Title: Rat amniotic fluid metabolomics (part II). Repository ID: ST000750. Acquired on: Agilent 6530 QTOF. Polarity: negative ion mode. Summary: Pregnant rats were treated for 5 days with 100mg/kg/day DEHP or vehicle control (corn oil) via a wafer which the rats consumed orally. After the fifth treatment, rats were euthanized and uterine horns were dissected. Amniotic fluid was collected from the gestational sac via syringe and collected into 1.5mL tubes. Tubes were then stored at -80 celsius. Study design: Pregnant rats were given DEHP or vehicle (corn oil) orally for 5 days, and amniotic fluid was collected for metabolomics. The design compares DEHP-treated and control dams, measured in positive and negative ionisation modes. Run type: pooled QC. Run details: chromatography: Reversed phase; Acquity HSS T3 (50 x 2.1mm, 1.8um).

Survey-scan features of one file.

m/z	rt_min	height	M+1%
403.153	22.50	1.6e3	-
871.610	22.50	1.5e3	-
577.422	22.50	7.7e3	44
594.345	22.50	6.5e3	31
134.893	22.50	5.6e3	15
682.377	22.50	4.7e3	-
612.299	22.50	4.3e3	44
315.192	22.50	4.1e3	-
657.366	22.50	4.1e3	40
824.578	22.50	3.2e3	56
475.167	22.50	3.1e3	-
707.392	22.50	3.0e3	43
598.283	22.50	2.9e3	-
826.558	22.50	2.8e3	-
584.319	22.50	2.6e3	-
660.357	22.50	2.2e3	-
325.216	22.50	2.2e3	-
645.408	22.50	2.1e3	-
647.342	22.50	1.9e3	-
654.358	22.50	1.9e3	-
464.155	22.50	1.9e3	-
325.271	22.50	1.4e3	-
609.488	22.51	1.0e4	41
485.383	22.51	9.8e3	30
407.172	22.51	8.0e3	25
623.505	22.51	7.2e3	51
406.145	22.51	5.9e3	-
439.329	22.51	5.5e3	22
335.176	22.51	4.5e3	-
425.149	22.51	4.3e3	-
582.332	22.51	3.7e3	39
450.171	22.51	3.5e3	-
411.309	22.51	3.2e3	36
504.312	22.51	2.3e3	-
427.154	22.51	1.7e3	-
405.090	22.51	1.7e3	-
998.719	22.51	1.6e3	-
118.927	22.51	1.5e3	-
487.343	22.52	4.9e3	34
265.217	22.52	3.4e3	-
459.307	22.52	3.4e3	30
375.274	22.52	3.3e3	-
531.366	22.52	2.9e3	-
415.122	22.52	2.4e3	-
469.384	22.52	2.4e3	-
538.417	22.52	2.2e3	-
347.259	22.52	1.7e3	-
171.103	22.53	8.7e3	-
539.381	22.53	3.5e3	-
468.375	22.53	2.8e3	-
355.284	22.53	2.0e3	-
509.384	22.54	1.1e4	35
550.352	22.54	9.2e3	-
614.364	22.55	3.0e3	-
985.670	22.55	2.7e3	-
560.333	22.55	8.8e3	-
654.309	22.55	7.2e3	-
297.243	22.55	6.3e3	-
640.295	22.55	4.5e3	-
580.362	22.55	2.4e3	-
986.687	22.55	2.2e3	56
834.536	22.55	2.2e3	83
940.662	22.55	1.6e3	71
634.391	22.56	9.3e3	47
817.585	22.56	9.1e3	53
609.369	22.56	8.3e3	35
451.342	22.56	8.1e3	28
289.194	22.56	6.5e3	-
374.116	22.56	6.2e3	-
844.571	22.56	5.8e3	44
389.194	22.56	5.2e3	22
398.141	22.56	3.8e3	40
867.601	22.56	3.4e3	50
648.369	22.56	3.1e3	65
626.324	22.56	2.9e3	-
508.440	22.56	2.7e3	-
440.152	22.56	2.6e3	-
505.353	22.56	2.4e3	-
842.600	22.56	2.2e3	-
588.373	22.56	2.0e3	-
291.192	22.56	2.0e3	-
581.367	22.56	1.7e3	-
668.412	22.56	1.7e3	-
906.542	22.56	1.5e3	-
360.267	22.56	1.4e3	-
383.173	22.57	9.6e3	21
426.172	22.57	5.6e3	32
373.125	22.57	5.2e3	-
597.409	22.57	4.7e3	39
659.383	22.57	4.1e3	46
606.360	22.57	3.8e3	63
799.612	22.57	3.6e3	-
599.337	22.57	3.3e3	-
368.167	22.57	3.2e3	-
349.206	22.57	2.3e3	-
473.322	22.57	1.9e3	-
601.337	22.57	1.9e3	-
407.154	22.57	1.8e3	-
363.229	22.57	1.8e3	-
375.127	22.57	1.6e3	-
682.426	22.57	1.5e3	-
482.339	22.57	1.5e3	-
726.456	22.58	6.5e3	44
382.146	22.58	5.9e3	-
451.164	22.58	3.2e3	33
136.892	22.58	2.5e3	-
486.385	22.58	1.8e3	-
716.429	22.58	1.7e3	-
279.231	22.58	1.6e3	-
934.670	22.58	1.5e3	-
760.585	22.59	4.2e3	51
411.296	22.59	3.9e3	37
694.429	22.59	3.6e3	42
391.121	22.59	2.3e3	-
513.367	22.59	2.2e3	-
393.120	22.59	2.2e3	-
515.368	22.59	1.9e3	-
494.387	22.59	1.9e3	-
607.457	22.59	1.8e3	-
542.337	22.60	1.0e4	31
464.330	22.60	5.2e3	-
620.356	22.60	4.8e3	42
539.425	22.60	4.3e3	-
541.353	22.60	2.2e3	-
584.496	22.60	1.6e3	-
622.380	22.60	1.4e3	-
128.950	22.60	4.4e3	-
521.388	22.60	2.2e3	-
469.360	22.61	6.1e3	31
98.939	22.61	4.0e3	-
325.273	22.61	2.1e3	-
403.147	22.61	2.0e3	-
353.273	22.61	1.8e3	-
495.383	22.61	1.5e3	-
401.290	22.62	1.1e4	-
285.243	22.62	2.6e3	-
425.327	22.62	2.1e3	-
449.322	22.62	1.9e3	-
607.450	22.62	1.6e3	58
698.321	22.63	6.3e3	36
640.295	22.63	5.2e3	44
704.339	22.63	3.3e3	-
438.334	22.63	2.8e3	-
766.308	22.63	2.4e3	-
513.406	22.63	2.1e3	-
173.926	22.63	1.5e3	-
715.460	22.63	1.5e3	-
341.270	22.63	1.4e3	-
450.302	22.64	4.1e3	-
461.327	22.65	7.0e3	-
587.504	22.65	5.3e3	45
725.484	22.65	5.2e3	-
573.489	22.65	4.4e3	-
548.298	22.65	2.8e3	-
764.579	22.65	2.4e3	-
287.223	22.65	2.2e3	-
414.173	22.65	1.7e3	-
415.321	22.65	7.3e3	36
508.346	22.65	6.1e3	-
385.332	22.65	5.5e3	-
440.347	22.65	4.2e3	-
747.592	22.65	1.6e3	-
938.685	22.66	3.2e3	-
674.523	22.66	2.8e3	-
659.507	22.67	9.6e3	53
283.246	22.67	4.7e3	-
677.456	22.67	4.7e3	-
758.422	22.67	3.3e3	-
738.400	22.67	1.6e3	-
967.641	22.68	1.0e4	75
299.259	22.68	7.5e3	22
714.400	22.68	7.3e3	-
427.159	22.68	6.6e3	30
734.422	22.68	6.0e3	70
476.186	22.68	4.6e3	-
894.584	22.68	4.2e3	-
709.402	22.68	3.1e3	-
943.638	22.69	9.4e3	71
650.523	22.69	6.3e3	35
710.419	22.69	6.0e3	-
925.656	22.69	3.1e3	-
966.677	22.69	2.8e3	-
446.142	22.69	2.5e3	-
697.443	22.69	2.4e3	-
706.393	22.69	2.1e3	-
724.407	22.69	2.1e3	-
448.152	22.69	1.9e3	-
942.672	22.69	1.6e3	-
689.409	22.69	1.5e3	-
919.632	22.70	1.0e4	66
395.313	22.70	9.9e3	27
513.412	22.70	7.2e3	-
437.340	22.70	6.9e3	-
407.316	22.70	6.1e3	36
711.416	22.70	5.7e3	45
466.166	22.70	5.5e3	31
901.658	22.70	5.4e3	57
495.394	22.70	5.4e3	34
487.343	22.70	4.9e3	31
477.354	22.70	4.6e3	-
